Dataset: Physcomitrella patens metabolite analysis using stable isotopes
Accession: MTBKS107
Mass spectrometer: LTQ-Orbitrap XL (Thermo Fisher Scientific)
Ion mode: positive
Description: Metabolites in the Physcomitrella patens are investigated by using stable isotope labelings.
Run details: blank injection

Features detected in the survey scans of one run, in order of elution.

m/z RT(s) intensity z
634.416 3090 7.1e3 -
937.862 3093 1.2e4 -
546.291 3093 6.4e3 -
409.379 3096 9.9e3 -
528.390 3098 1.4e4 -
476.322 3098 1.2e4 -
502.410 3098 1.1e4 -
606.385 3098 1.1e4 -
409.331 3098 9.0e3 -
644.437 3098 7.9e3 -
648.359 3098 6.9e3 -
488.270 3098 6.9e3 -
656.546 3098 6.7e3 -
688.536 3098 6.4e3 -
362.254 3098 6.3e3 -
604.333 3101 9.6e3 -
474.379 3101 8.5e3 -
586.432 3103 1.4e4 -
446.239 3103 1.3e4 -
620.364 3103 1.2e4 -
456.369 3103 1.0e4 -
440.374 3103 8.6e3 -
491.304 3103 8.2e3 -
428.249 3103 7.2e3 -
403.233 3103 7.2e3 -
686.557 3103 6.9e3 -
676.427 3103 6.6e3 -
188.614 3103 6.6e3 -
610.379 3103 6.2e3 -
472.400 3106 1.3e4 -
578.390 3106 1.3e4 -
468.405 3106 1.1e4 -
245.226 3106 1.1e4 -
496.275 3106 9.9e3 -
188.631 3106 9.7e3 -
430.353 3106 9.6e3 -
188.640 3106 9.5e3 -
538.286 3106 9.5e3 -
188.630 3106 9.1e3 -
560.307 3106 9.0e3 -
188.623 3106 8.6e3 -
454.389 3106 8.5e3 -
188.625 3106 8.5e3 -
188.619 3106 8.4e3 -
638.375 3106 8.4e3 -
188.637 3106 8.3e3 -
137.096 3106 8.3e3 -
481.425 3106 8.3e3 -
730.510 3106 8.2e3 -
498.379 3106 8.1e3 -
188.628 3106 8.1e3 -
512.395 3106 8.0e3 -
590.317 3106 7.8e3 -
472.275 3106 7.8e3 -
576.411 3106 7.7e3 -
188.617 3106 7.6e3 -
636.395 3106 7.3e3 -
674.447 3106 7.1e3 -
1289.172 3106 6.5e3 -
188.612 3106 6.4e3 -
139.075 3106 6.4e3 -
407.279 3108 1.3e4 -
530.369 3108 1.2e4 -
420.350 3108 1.2e4 -
438.234 3108 8.1e3 -
584.416 3108 8.1e3 -
428.374 3108 7.4e3 -
526.322 3108 6.4e3 -
444.296 3111 1.3e4 -
426.234 3111 1.2e4 -
352.197 3111 1.1e4 -
608.328 3111 1.0e4 -
486.306 3111 9.5e3 -
618.458 3111 9.1e3 -
602.354 3111 9.0e3 -
618.348 3111 8.9e3 -
582.348 3111 8.9e3 -
596.328 3111 8.8e3 -
688.463 3111 8.5e3 -
618.421 3111 8.5e3 -
662.375 3111 7.4e3 -
544.312 3111 7.1e3 -
702.552 3111 7.0e3 -
786.573 3111 5.9e3 -
742.195 3113 1.3e4 -
558.364 3113 9.8e3 -
570.400 3113 7.7e3 -
658.510 3116 9.3e3 -
424.218 3116 6.6e3 -
686.484 3119 9.7e3 -
654.576 3119 8.9e3 -
938.865 3119 8.0e3 -
520.276 3121 1.4e4 -
590.426 3121 1.3e4 -
438.379 3121 1.1e4 -
405.322 3121 1.0e4 -
716.495 3121 9.2e3 -
572.379 3121 9.1e3 -
1148.327 3121 6.0e3 -
815.214 3127 1.3e4 -
